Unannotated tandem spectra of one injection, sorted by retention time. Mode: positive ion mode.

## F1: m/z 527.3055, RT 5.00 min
133.0867|999
144.0774|710
177.1124|607
166.0894|324
175.0976|258
102.0673|173
129.1000|169
133.0398|166
229.1542|166
89.0578|159
331.1703|159
423.1822|154
185.1260|153
221.1404|153
284.1927|146
159.0936|135
391.1859|135
482.9114|128

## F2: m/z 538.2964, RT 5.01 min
538.2966|999
133.0869|80
535.7933|74
144.0787|59
536.2896|55
535.2888|53
536.7786|46
304.1412|35
177.1136|35
287.1509|32
243.1374|31
520.2011|30
221.1295|30
136.0773|29
423.1496|28
355.0789|27
472.1262|27
225.1078|27

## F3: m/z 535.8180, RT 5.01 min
133.0864|999
177.1132|464
144.0776|447
221.1426|285
166.0909|267
188.1011|251
233.0723|216
120.0799|200
497.2320|175
443.1923|168
463.2495|166
116.0723|163
134.0865|163
373.0436|156
484.8966|156
262.1238|153
534.1476|150
233.1698|148

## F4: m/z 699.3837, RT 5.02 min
699.3808|999
133.0862|184
696.3723|162
697.3581|151
696.8698|141
437.2386|119
393.2071|68
481.2636|68
287.1466|62
305.1506|57
434.1332|51
113.0626|48
525.2912|48
243.1233|47
177.1122|46
244.1249|44
349.1819|41
120.0782|41

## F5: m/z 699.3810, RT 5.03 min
699.3795|999
696.3636|170
696.8653|114
133.0887|90
393.2159|76
697.3752|68
525.2940|66
569.3184|58
437.2391|56
177.1149|52
239.1465|51
217.1051|46
481.2767|46
482.2715|45
245.1274|42
181.0823|40
111.0505|38
697.8700|38

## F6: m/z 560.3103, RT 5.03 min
560.3077|999
133.0877|61
177.1136|60
166.0886|56
558.2975|42
144.0781|42
557.3058|40
557.8015|33
558.7952|30
350.6765|24
145.0794|23
167.0739|22
233.0661|21
436.2313|21
357.1833|19
187.0813|18
254.1478|18
210.1203|18

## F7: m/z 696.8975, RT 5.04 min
133.0865|999
437.2347|480
393.2101|441
261.1303|346
305.1596|323
349.1869|296
217.1059|286
481.2634|271
173.1269|251
526.2905|249
419.2337|248
525.2849|244
287.1406|234
177.1134|229
283.1726|221
131.0672|215
569.3116|203
120.0809|201

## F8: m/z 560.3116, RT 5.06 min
560.3105|999
133.0869|58
144.0767|57
177.1130|49
166.0900|47
557.8023|40
557.3041|27
558.3060|26
221.1371|18
189.0424|15
175.0957|14
188.1043|13
178.1156|13
558.7980|11
251.0826|11
199.0927|11
287.1462|11
336.1863|10

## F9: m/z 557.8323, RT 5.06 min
144.0769|999
133.0858|950
177.1116|801
221.1367|431
166.0897|314
120.0811|204
262.1193|202
217.1075|194
175.0958|167
229.0484|162
210.1158|146
377.1362|145
249.1654|142
525.2863|141
349.1810|140
146.0985|139
277.0988|138
393.2344|135

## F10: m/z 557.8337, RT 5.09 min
133.0881|999
177.1133|818
124.0809|500
144.0784|401
102.0693|323
155.1006|321
146.0980|319
168.1083|256
136.0764|222
215.1404|202
233.0604|172
178.0934|166
327.2200|165
175.0988|156
399.1281|149
315.1332|145
144.0489|143
189.0448|143

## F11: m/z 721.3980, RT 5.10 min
721.3956|999
133.0863|320
155.0708|146
718.3911|120
177.1118|94
718.8795|89
719.3870|85
481.2698|77
525.2922|70
213.0879|65
437.2327|63
393.2111|63
199.0980|57
305.1566|54
243.1198|48
375.2070|46
183.1535|44
349.1900|43

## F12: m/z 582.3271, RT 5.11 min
582.3273|999
177.1123|60
144.0770|59
133.0882|54
579.8243|45
166.0909|34
188.1046|29
579.3190|24
221.1407|21
580.3275|19
303.1455|9
523.2680|9
331.1769|8
134.0911|8
481.2607|8
580.8165|7
557.3005|7
453.2072|7

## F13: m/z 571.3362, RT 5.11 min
133.0873|999
177.1134|982
144.0781|721
221.1394|354
166.0907|269
178.1170|156
102.0684|154
331.1749|140
124.0819|140
155.1010|121
146.0958|115
188.1022|111
309.1934|87
523.2784|86
175.0972|76
463.2457|72
131.0708|71
134.0918|68

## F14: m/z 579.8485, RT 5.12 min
133.0878|999
144.0784|745
177.1136|684
166.0918|396
221.1388|314
188.1033|224
287.1473|118
218.0990|110
210.1188|99
463.2516|96
102.0696|94
131.0724|89
419.2305|84
178.1200|79
569.3250|74
321.1194|74
199.1254|65

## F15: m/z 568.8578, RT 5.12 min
133.0871|999
177.1134|739
221.1389|296
144.0784|290
102.0694|230
166.0915|204
188.1036|110
124.0832|109
155.0994|108
481.2622|94
567.3018|89
146.0942|89
111.0759|85
419.2299|82
391.1956|81
134.0915|80
210.1170|72
187.1129|64

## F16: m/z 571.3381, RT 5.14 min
133.0878|999
177.1143|859
144.0788|380
166.0927|286
117.0949|255
221.1407|159
134.0903|158
175.0996|149
102.0686|137
146.0966|133
188.1039|111
437.2482|109
131.0749|104
183.1438|101
124.0818|90
167.0938|88
567.3024|84
113.0598|82

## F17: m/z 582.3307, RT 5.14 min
582.3299|999
133.0879|94
144.0776|92
579.8283|67
177.1136|60
166.0897|34
580.8235|30
579.3164|28
102.0705|27
124.0826|23
155.1024|21
580.3159|20
122.0705|18
188.1052|17
221.1394|16
178.1188|15
182.0901|15
199.1814|15

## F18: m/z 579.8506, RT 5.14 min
133.0877|999
177.1139|831
144.0790|409
166.0921|257
188.1086|254
221.1393|195
124.0817|193
146.0948|156
287.1523|124
111.0738|113
102.0701|110
131.0730|107
331.1916|101
134.0914|100
349.1281|98
122.0677|91
253.1313|91
262.1266|91

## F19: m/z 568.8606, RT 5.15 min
133.0877|999
177.1155|708
144.0797|427
166.0916|412
178.1199|331
102.0683|215
221.1372|200
188.1051|149
391.2032|138
261.1026|127
309.1888|121
146.0953|119
199.1244|117
287.1498|117
551.3175|113
189.0598|112
142.0954|104
343.1721|101

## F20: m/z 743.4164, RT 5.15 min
743.4109|999
133.0880|399
175.0978|178
155.0708|170
177.1146|162
740.4081|153
481.2679|146
134.0925|118
740.9051|114
95.0521|109
270.1872|104
525.3031|98
437.2460|97
221.1362|90
741.9100|88
526.3079|86
197.1192|83
155.1028|82

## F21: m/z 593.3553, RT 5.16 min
133.0890|999
177.1154|750
144.0796|548
166.0923|442
124.0827|219
221.1406|214
102.0715|126
188.1075|113
199.1299|107
175.0990|96
134.0938|91
155.1031|74
222.1427|71
569.3226|67
210.1182|63
117.0944|61
391.1916|60
375.2110|59

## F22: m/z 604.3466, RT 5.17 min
604.3468|999
144.0800|53
133.0887|49
177.1141|44
166.0928|40
601.8388|34
602.3429|23
188.1044|22
601.3385|17
221.1410|12
210.1182|11
122.0667|9
233.0716|8
375.2043|8
602.8414|8
309.1958|8
134.0914|6
243.1196|6

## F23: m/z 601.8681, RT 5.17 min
133.0883|999
177.1151|619
144.0799|556
166.0934|504
188.1048|269
178.1180|138
221.1431|130
124.0826|118
579.3228|80
287.1503|78
210.1174|77
155.0984|75
479.2535|73
222.1450|73
567.3070|72
309.1910|68
437.2386|65
463.2635|65

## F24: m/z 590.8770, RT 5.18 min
133.0884|999
177.1159|450
144.0793|403
166.0930|246
102.0704|174
188.1059|139
221.1413|115
124.0830|90
146.0952|83
155.1004|79
175.1001|78
178.1189|71
265.1709|64
131.0738|55
309.1964|51
134.0917|49
210.1181|42
589.3196|38

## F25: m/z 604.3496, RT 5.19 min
604.3493|999
133.0891|116
177.1155|85
144.0805|75
601.8411|41
166.0930|40
602.3484|31
188.1074|24
601.3353|22
146.0981|15
199.0970|15
221.1436|12
551.3098|11
175.0969|11
265.1671|10
277.1026|10
233.0715|10
331.1800|10

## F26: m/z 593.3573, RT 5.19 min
133.0895|999
177.1164|872
144.0816|467
166.0921|315
221.1419|178
102.0710|170
155.1018|138
178.1193|135
146.0984|130
210.1197|118
265.1678|114
124.0847|110
134.1153|99
122.0672|95
375.1998|91
175.0988|89
232.1367|88
134.0916|72

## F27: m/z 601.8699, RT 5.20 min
133.0899|999
177.1154|796
144.0799|756
166.0938|531
221.1441|299
102.0698|208
188.1055|188
210.1182|183
134.0921|174
155.1027|171
131.0760|130
262.1277|114
146.0966|113
232.1352|105
124.0847|104
568.3080|96
579.8267|93
525.2907|89

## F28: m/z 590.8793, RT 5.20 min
133.0893|999
177.1157|953
144.0808|629
221.1407|260
124.0839|250
188.1072|218
166.0926|216
155.1045|169
375.2100|144
175.1003|140
102.0705|133
131.0745|129
523.2885|121
391.2010|120
146.0988|111
261.1371|106
234.0908|104
178.1196|102

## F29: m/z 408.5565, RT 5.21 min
133.0881|999
102.0703|615
218.1054|579
233.0735|524
189.0493|516
144.0801|490
177.1151|435
277.0958|435
251.0828|395
262.1364|390
240.1183|346
124.0849|310
161.0655|303
227.0724|301
293.1537|284
120.0828|280
145.0184|261
193.0647|261

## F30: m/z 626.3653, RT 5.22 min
626.3651|999
133.0899|85
144.0811|75
166.0947|67
177.1167|64
623.3549|42
623.8604|35
188.1070|24
221.1434|22
624.3589|21
210.1193|16
309.1995|10
178.1224|9
222.1465|8
623.0552|8
614.3539|8
199.0972|7
624.8641|7

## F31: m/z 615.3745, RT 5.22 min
133.0897|999
177.1170|738
144.0810|670
166.0943|325
221.1446|256
188.1081|187
102.0705|172
155.1035|132
124.0842|124
178.1201|93
210.1199|84
265.1711|80
375.2069|72
134.0925|69
199.1290|61
613.3557|55
523.2819|50
117.0950|49

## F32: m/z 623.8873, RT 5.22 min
622.0452|999
133.0895|771
177.1167|513
144.0810|479
166.0935|356
188.1068|230
221.1429|230
210.1205|117
540.0175|105
134.0931|91
175.1009|91
155.1041|84
102.0711|73
331.1788|64
479.2526|64
476.0055|61
391.2027|57
558.0294|49

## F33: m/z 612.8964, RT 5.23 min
133.0900|999
177.1170|732
144.0811|422
166.0943|259
221.1447|191
102.0725|187
124.0849|127
188.1060|111
146.0985|105
155.1031|87
175.1021|78
265.1704|69
210.1196|64
131.0751|60
199.1297|58
178.1208|54
479.2581|53
611.3362|44

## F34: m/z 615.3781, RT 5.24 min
133.0905|999
177.1176|746
144.0818|379
166.0953|323
221.1447|195
102.0719|148
124.0845|82
210.1228|82
155.1030|78
331.1828|76
134.0927|74
175.1033|72
131.0750|66
265.1748|62
507.2905|60
287.1505|59
188.1093|56
523.2900|54

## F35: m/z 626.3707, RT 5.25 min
626.3704|999
133.0905|108
144.0814|103
177.1172|70
166.0965|37
188.1091|34
623.3604|31
623.8624|30
221.1469|28
624.3580|27
102.0718|18
155.1057|14
146.1001|14
124.0843|13
178.1192|13
210.1213|13
623.0529|12
239.1570|10

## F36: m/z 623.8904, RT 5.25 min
622.0488|999
133.0904|654
177.1180|452
144.0816|346
166.0963|211
540.0257|141
102.0703|124
265.1705|80
478.0039|78
221.1454|78
188.1092|74
232.1356|70
175.1020|65
210.1205|62
124.0859|53
146.0980|53
476.0098|52
134.0955|49

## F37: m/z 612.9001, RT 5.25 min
133.0903|999
177.1167|668
144.0809|390
166.0944|226
155.1049|168
102.0700|164
221.1448|140
134.0908|130
423.0930|99
175.1005|93
146.0981|90
479.2665|82
210.1225|77
188.1120|73
468.2664|73
419.2430|70
215.1418|68
469.2680|68

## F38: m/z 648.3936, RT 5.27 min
648.3935|999
133.0926|59
144.0838|58
177.1208|57
645.3872|35
166.0976|30
645.8856|26
188.1132|19
646.3865|17
221.1501|15
210.1263|14
134.0957|9
569.3399|8
199.1036|7
232.1428|7
178.1225|6
646.8893|6
613.3752|6

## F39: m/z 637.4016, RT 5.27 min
133.0928|999
177.1208|879
144.0834|614
166.0981|422
221.1483|383
188.1119|276
155.1069|168
102.0738|123
124.0868|120
175.1059|119
210.1248|107
134.0959|96
265.1757|80
146.1019|78
178.1229|73
131.0772|69
199.1353|67
199.1061|64

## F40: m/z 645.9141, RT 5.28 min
133.0922|999
177.1201|800
144.0841|769
166.0975|595
188.1120|313
221.1482|229
210.1250|148
232.1405|128
134.0960|110
178.1245|97
175.1053|91
523.2946|89
146.1008|81
265.1766|71
155.1054|68
331.1896|67
243.1341|66
102.0728|64

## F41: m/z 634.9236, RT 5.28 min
133.0928|999
177.1205|795
144.0840|440
166.0975|243
221.1479|213
102.0726|185
188.1113|182
155.1066|176
124.0859|108
175.1039|102
134.0951|90
146.1004|83
210.1263|80
131.0780|79
199.1323|67
287.1582|47
576.4195|46
232.1373|44

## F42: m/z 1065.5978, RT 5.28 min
273.2345|999
163.0683|763
417.3561|676
255.2229|618
145.0569|595
1065.5970|323
325.1282|251
435.2940|232
579.4160|213
274.2376|192
418.3593|169
903.5367|151
127.0458|144
399.3442|135
256.2259|116
167.1147|115
115.0816|83
580.4211|77

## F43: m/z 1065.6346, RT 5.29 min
273.2437|999
163.0738|655
255.2312|622
417.3692|529
145.0619|481
1065.6343|250
274.2461|208
325.1390|202
435.3096|184
579.4357|175
418.3735|169
127.0500|149
399.3577|140
903.5658|124
256.2346|119
167.1199|105
580.4379|73
161.1463|71

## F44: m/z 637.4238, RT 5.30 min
133.0971|999
177.1265|636
144.0890|578
166.1044|270
221.1570|206
124.0914|180
188.1177|148
155.1113|125
102.0772|100
199.1421|91
134.1018|84
576.4415|82
331.2010|78
613.3912|71
146.1073|70
131.0817|66
178.1280|65
175.1095|62

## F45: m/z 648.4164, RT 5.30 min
648.4163|999
133.0968|189
177.1262|108
144.0882|61
221.1555|50
124.0916|47
166.1042|45
102.0764|43
155.1109|34
645.4038|32
645.9068|31
175.1117|30
188.1181|27
146.1056|26
646.4037|24
265.1848|15
210.1345|13
168.1245|11

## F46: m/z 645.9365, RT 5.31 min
133.0972|999
177.1267|545
144.0896|327
124.0907|244
166.1032|218
146.1059|190
102.0773|160
155.1115|145
221.1552|145
117.1006|104
188.1185|103
175.1105|93
210.1337|80
178.1277|63
134.1001|59
222.1601|57
232.1480|55
168.1203|52

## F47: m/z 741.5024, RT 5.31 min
255.2314|999
435.3088|547
579.4357|262
273.2436|228
256.2345|211
436.3108|201
161.1461|174
580.4382|106
741.5005|104
147.1288|98
115.0861|70
145.0621|64
285.2803|57
159.1295|53
145.1124|48
274.2453|48
167.1198|47
381.3482|44

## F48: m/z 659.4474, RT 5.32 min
133.0991|999
177.1289|774
144.0909|614
166.1056|352
221.1584|276
188.1202|193
102.0785|131
155.1136|124
124.0931|106
178.1324|84
175.1129|76
134.1025|66
210.1355|61
265.1874|59
146.1075|56
657.4282|53
131.0835|52
117.1024|48

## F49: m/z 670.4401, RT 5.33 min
670.4411|999
133.0995|100
144.0908|55
177.1295|53
667.4304|47
667.9291|37
166.1058|28
188.1211|19
221.1588|18
668.4346|18
210.1360|9
178.1303|9
134.1037|8
668.9377|7
232.1504|7
199.1121|7
287.1730|7
657.4302|7

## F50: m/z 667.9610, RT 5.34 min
133.0989|999
177.1297|764
144.0905|699
166.1053|476
188.1202|257
221.1580|251
210.1348|182
146.1080|100
657.4333|92
124.0923|88
134.1020|86
199.1457|80
175.1128|77
102.0794|74
265.1892|66
375.2337|66
655.4148|66
131.0832|62

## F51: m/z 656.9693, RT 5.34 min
133.0992|999
177.1288|664
144.0906|450
166.1052|210
155.1133|183
221.1590|177
188.1204|120
124.0928|118
102.0781|107
134.1015|81
117.1032|63
199.1437|62
265.1890|58
146.1087|52
178.1345|52
479.2951|50
210.1338|48
175.1147|44

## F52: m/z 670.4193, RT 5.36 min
133.0926|999
177.1204|649
124.0859|309
155.1056|284
102.0732|256
146.1003|168
166.0979|152
144.0839|147
221.1484|122
188.1101|99
178.1225|93
668.3987|90
134.0940|88
667.8988|81
175.1042|66
168.1147|59
131.0768|50
667.3931|45

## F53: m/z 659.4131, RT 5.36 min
133.0920|999
177.1196|501
144.0829|468
188.1108|222
166.0975|221
221.1481|130
102.0725|119
134.0969|110
155.1062|99
210.1277|70
435.2393|68
375.2092|67
283.1867|62
287.1597|61
222.1485|60
265.1780|58
178.1239|56
131.0771|55

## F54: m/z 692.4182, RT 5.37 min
692.4194|999
133.0922|75
177.1202|63
144.0830|60
166.0970|45
188.1114|43
689.4102|39
689.9095|28
221.1484|17
690.4110|15
210.1254|15
232.1405|10
122.0687|9
265.1742|7
243.1316|7
178.1226|7
134.0962|6
331.1866|6

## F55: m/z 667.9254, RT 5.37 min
133.0920|999
177.1202|687
102.0736|304
124.0867|297
155.1062|248
146.0995|193
144.0843|136
199.1327|118
221.1489|99
166.0977|97
131.0774|68
168.1142|64
188.1105|63
175.1042|63
134.0964|58
111.0795|48
117.0974|44
265.1771|34

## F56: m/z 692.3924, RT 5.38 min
692.3932|999
133.0869|102
177.1129|70
166.0907|60
144.0781|57
188.1036|39
221.1395|28
689.3864|25
689.8831|24
690.3902|16
210.1167|15
134.0896|11
657.3721|10
131.0702|8
232.1302|8
175.0982|8
287.1470|8
523.2752|7

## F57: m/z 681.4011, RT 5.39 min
133.0874|999
177.1126|834
144.0775|561
166.0907|310
221.1388|240
188.1033|200
134.0911|112
102.0696|105
178.1154|91
155.1000|83
124.0824|81
131.0711|68
265.1662|67
175.0964|66
199.1257|62
210.1157|57
146.0935|54
525.2866|53

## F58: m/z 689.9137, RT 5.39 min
133.0874|999
177.1137|686
144.0777|500
166.0916|458
188.1040|313
221.1393|279
155.1000|172
146.0930|125
102.0690|98
124.0833|97
210.1157|94
175.0965|79
265.1629|76
232.1299|73
375.1999|68
309.1946|68
178.1170|67
419.2274|63

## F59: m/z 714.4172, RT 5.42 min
714.4185|999
133.0893|77
144.0807|72
177.1158|63
166.0941|59
711.4084|38
188.1068|34
210.1211|28
221.1431|26
711.9099|24
712.4139|19
232.1349|13
178.1190|10
254.1498|9
712.9153|8
131.0739|7
287.1491|6
435.2339|6

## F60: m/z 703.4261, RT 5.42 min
133.0896|999
177.1158|676
144.0800|555
166.0932|373
188.1061|188
221.1428|179
210.1211|167
155.1016|145
134.0922|98
178.1193|96
124.0836|78
102.0708|78
265.1703|73
131.0740|57
222.1465|56
146.0973|54
232.1335|50
175.1002|49

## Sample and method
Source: Homo sapiens
Instrument: maXis
Study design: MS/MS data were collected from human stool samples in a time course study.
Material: stool
Method: maXis instrument, MS/MS
Data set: Human Stool Study from Human Stool
